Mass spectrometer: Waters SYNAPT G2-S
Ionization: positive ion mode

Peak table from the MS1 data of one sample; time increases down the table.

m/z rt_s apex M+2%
428.033 104 4.0e2 -
149.024 104 2.2e2 -
150.115 106 2.1e2 -
256.965 106 3.1e2 -
149.024 106 2.3e2 -
84.996 106 1.8e2 -
165.005 106 2.0e2 -
183.114 107 2.3e2 -
128.956 107 2.0e2 -
150.112 107 1.7e2 -
413.268 107 1.4e2 -
101.009 107 1.8e2 -
124.025 107 4.6e2 -
111.092 108 2.1e2 -
136.062 108 3.5e2 -
384.563 109 2.8e2 -
280.101 110 3.5e2 -
101.009 110 2.5e2 -
140.002 111 3.0e2 -
199.180 111 1.9e2 -
768.125 111 2.3e2 -
177.127 111 1.8e2 -
403.536 111 1.5e2 -
195.120 111 1.5e2 -
159.059 112 1.9e2 -
384.570 112 2.4e2 -
508.005 112 2.7e2 -
150.112 112 2.5e2 -
128.954 112 1.9e2 -
429.041 113 1.9e2 -
240.987 113 1.9e2 -
768.126 113 2.6e2 -
170.129 113 1.5e2 -
136.061 113 2.5e2 -
171.149 113 3.2e2 -
149.024 113 2.3e2 -
126.023 114 1.5e2 -
385.068 115 2.4e2 -
256.963 115 3.7e2 -
124.025 117 4.2e2 -
768.117 117 2.5e2 -
82.998 117 4.2e2 -
159.060 118 2.1e2 -
150.113 118 2.2e2 -
194.118 118 5.7e2 -
219.058 118 1.5e2 -
171.150 118 2.0e2 -
136.932 118 1.4e2 -
197.129 119 2.4e2 -
111.092 119 1.8e2 -
122.060 119 1.6e2 -
384.564 119 3.9e2 -
126.023 119 2.3e2 -
768.128 119 2.4e2 -
157.043 119 2.1e2 -
132.102 119 1.6e2 -
768.115 120 2.4e2 -
111.092 121 2.0e2 -
149.024 121 3.0e2 -
768.117 122 3.0e2 -
126.022 122 1.6e2 -
256.966 122 5.0e2 -
384.566 122 4.2e2 -
136.062 123 3.7e2 -
82.998 123 3.4e2 -
159.118 123 1.7e2 -
240.988 123 2.1e2 -
384.558 123 1.8e2 -
214.954 123 1.5e2 -
429.033 123 1.5e2 -
159.059 123 2.3e2 -
172.944 123 2.0e2 -
508.004 124 1.6e2 -
280.099 124 4.8e2 -
197.130 125 2.0e2 -
384.562 125 2.5e2 -
150.114 125 2.3e2 -
111.092 126 2.3e2 -
385.068 126 3.5e2 -
768.125 126 4.4e2 -
256.964 126 3.6e2 -
183.113 126 2.7e2 -
261.127 126 2.0e2 -
197.129 126 1.6e2 -
170.128 126 1.6e2 -
214.956 126 1.5e2 -
768.114 127 2.3e2 -
768.131 128 2.5e2 -
128.954 128 3.2e2 -
384.566 128 3.0e2 -
122.061 128 1.8e2 -
508.006 130 1.6e2 -
150.113 131 2.7e2 -
137.066 131 1.8e2 -
172.944 131 1.5e2 -
508.000 132 1.5e2 -
142.034 132 1.8e2 -
140.001 132 3.1e2 -
157.044 132 1.8e2 -
256.964 133 3.7e2 -
240.987 133 3.0e2 -
136.931 133 1.9e2 -
301.073 133 1.5e2 -
384.564 133 2.5e2 -
214.955 134 2.0e2 -
768.115 135 1.7e2 -
159.059 135 1.5e2 -
256.964 135 4.0e2 -
384.564 135 4.3e2 -
197.128 136 1.6e2 -
768.125 136 3.6e2 -
125.026 136 1.6e2 -
157.043 137 2.7e2 -
384.568 137 2.7e2 -
385.065 137 1.9e2 -
170.129 137 1.8e2 -
171.149 137 2.9e2 -
111.092 137 2.1e2 -
187.127 137 1.7e2 -
240.986 137 1.6e2 -
142.036 139 2.0e2 -
149.024 139 2.4e2 -
214.955 139 2.0e2 -
122.060 140 2.0e2 -
280.096 140 6.1e2 -
171.150 140 2.0e2 -
82.998 141 5.3e2 -
101.008 141 2.0e2 -
428.035 141 4.7e2 -
183.110 141 1.8e2 -
128.954 143 2.4e2 -
301.076 143 1.9e2 -
124.025 143 4.6e2 -
428.037 144 3.9e2 -
161.096 144 1.5e2 -
183.113 144 3.1e2 -
384.565 144 2.3e2 -
428.031 145 1.8e2 -
150.113 145 4.2e2 -
172.944 145 2.1e2 -
111.092 146 2.4e2 -
240.988 146 1.7e2 -
171.151 147 3.0e2 -
214.955 148 2.9e2 -
111.092 148 2.6e2 -
150.112 148 4.3e2 -
428.034 148 4.7e2 -
128.954 149 2.1e2 -
171.150 149 1.9e2 -
157.043 149 2.9e2 -
240.986 149 2.1e2 -
199.180 150 2.0e2 -
149.024 150 2.1e2 -
177.129 150 1.7e2 -
170.097 150 1.5e2 -
280.094 150 3.8e2 -
172.943 151 2.0e2 -
428.039 151 3.5e2 -
240.988 152 1.7e2 -
157.046 152 2.0e2 -
214.954 152 2.6e2 -
256.965 152 5.1e2 -
102.969 152 1.8e2 -
183.113 153 2.7e2 -
197.129 153 2.1e2 -
125.026 153 1.9e2 -
199.181 153 1.5e2 -
194.117 155 4.0e2 -
183.110 155 1.7e2 -
170.128 156 1.8e2 -
301.076 156 1.5e2 -
140.002 156 4.2e2 -
122.061 156 1.5e2 -
240.987 156 2.1e2 -
384.561 156 1.5e2 -
157.043 156 2.0e2 -
183.113 157 3.4e2 -
150.114 157 2.2e2 -
111.092 157 1.8e2 -
150.112 157 2.3e2 -
84.995 157 1.5e2 -
140.003 157 3.2e2 -
214.951 158 2.4e2 -
101.010 158 1.8e2 -
128.954 158 2.5e2 -
187.126 158 1.6e2 -
428.036 159 4.3e2 -
102.968 159 1.5e2 -
125.026 159 1.9e2 -
128.956 159 1.8e2 -
197.130 160 2.1e2 -
384.566 160 1.9e2 -
111.093 160 2.1e2 -
128.954 161 2.0e2 -
111.092 161 2.5e2 -
161.095 162 1.7e2 -
140.002 162 3.1e2 -
194.119 163 3.2e2 -
125.026 163 1.4e2 -
172.944 163 1.6e2 -
